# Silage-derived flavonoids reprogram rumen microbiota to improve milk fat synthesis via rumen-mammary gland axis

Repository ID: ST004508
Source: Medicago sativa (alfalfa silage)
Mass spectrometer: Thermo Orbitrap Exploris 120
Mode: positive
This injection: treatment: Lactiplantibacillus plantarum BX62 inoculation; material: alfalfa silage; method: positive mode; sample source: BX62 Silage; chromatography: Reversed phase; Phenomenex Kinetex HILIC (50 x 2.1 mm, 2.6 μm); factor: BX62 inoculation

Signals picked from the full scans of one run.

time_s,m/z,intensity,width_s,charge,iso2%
294,335.257,8.1e6,3,1,-
294,342.299,3.7e6,3,1,-
294,313.273,3.7e6,3,1,-
294,141.102,3.3e6,22,-,-
294,600.417,3.2e6,8,-,-
294,537.249,2.3e6,3,-,-
294,397.294,2.2e6,3,-,-
294,319.283,1.7e6,3,-,-
294,357.239,1.5e6,2,-,-
294,438.358,1.5e6,4,-,-
294,375.289,1.4e6,8,-,-
294,85.076,3.9e6,2,-,-
294,74.060,2.7e6,2,-,-
294,179.143,1.8e6,3,-,-
294,338.342,1.7e6,19,-,-
295,383.259,2.9e6,4,1,-
295,341.267,2.3e6,5,-,-
295,392.352,1.9e6,3,1,-
295,365.268,5.6e6,3,1,76
295,363.250,4.7e6,3,1,-
295,460.415,3.6e6,5,-,-
295,278.219,3.6e6,6,-,-
295,346.271,3.3e6,3,1,-
295,568.422,3.1e6,8,-,-
295,340.284,2.3e6,4,-,-
295,428.337,1.7e6,3,-,-
295,361.214,1.5e6,3,-,-
296,281.247,4.2e6,4,1,-
296,615.440,4.2e6,10,1,-
296,904.692,3.9e6,3,1,16
296,228.195,3.2e6,3,-,-
296,495.370,3.1e6,3,2,-
296,887.666,2.9e6,3,1,-
296,647.572,2.6e6,2,1,-
296,444.336,2.2e6,3,2,-
296,595.291,2.0e6,3,1,-
296,526.429,1.7e6,5,1,-
296,909.648,1.7e6,3,1,-
296,319.299,1.5e6,3,-,-
296,241.195,1.4e6,3,-,-
296,70.588,1.4e6,1,-,-
296,376.318,1.3e6,3,-,-
296,370.295,2.6e6,4,1,-
296,503.884,2.3e6,3,2,-
296,374.302,1.7e6,3,1,-
296,730.536,1.6e6,11,-,-
296,1006.760,1.6e6,3,1,-
296,338.268,2.3e6,7,-,-
296,669.290,2.0e6,3,1,-
296,554.918,1.6e6,3,2,-
296,397.378,1.6e6,3,-,-
296,446.347,1.6e6,2,-,-
296,453.357,1.5e6,3,-,-
297,425.287,6.0e6,2,1,-
297,420.332,4.5e6,2,1,-
297,70.588,3.2e6,2,-,-
297,403.305,2.9e6,3,1,-
297,597.433,2.5e6,4,2,-
297,546.404,2.3e6,3,2,-
297,392.315,2.1e6,3,-,-
297,448.364,1.9e6,2,1,-
297,171.138,1.9e6,3,-,-
297,286.274,1.7e6,3,-,-
297,522.415,1.7e6,4,1,-
297,475.341,1.4e6,4,-,-
297,605.952,1.4e6,4,-,-
297,384.347,6.5e6,5,1,-
297,567.420,5.3e6,7,-,-
297,552.268,2.6e6,5,1,-
297,602.514,2.3e6,3,1,-
297,682.561,2.3e6,2,1,-
297,435.346,2.2e6,4,1,-
297,175.148,2.0e6,7,-,-
297,566.407,1.7e6,11,-,-
297,487.360,1.5e6,5,-,-
297,425.341,1.5e6,6,-,-
297,694.510,1.4e6,2,1,-
297,553.427,1.2e6,4,-,-
297,397.273,8.9e6,3,1,-
297,482.405,2.1e6,5,1,-
297,415.299,1.8e6,2,-,-
297,421.271,1.3e6,2,-,-
297,541.403,1.3e6,6,1,-
298,441.336,7.3e6,4,1,-
298,198.185,3.2e6,3,-,-
298,210.185,2.4e6,3,-,-
298,427.357,2.4e6,4,1,-
298,184.169,2.1e6,4,-,-
298,128.143,1.9e6,37,-,-
298,570.436,1.7e6,9,-,-
298,196.169,1.4e6,3,-,-
298,547.435,3.5e6,3,1,-
298,88.112,2.4e6,40,-,-
298,224.200,2.2e6,3,-,-
298,650.483,2.1e6,3,1,-
298,967.689,1.4e6,3,1,-
298,481.870,1.4e6,4,-,-
298,212.201,1.4e6,3,-,-
299,370.331,7.5e6,3,1,-
299,366.300,5.8e6,4,1,-
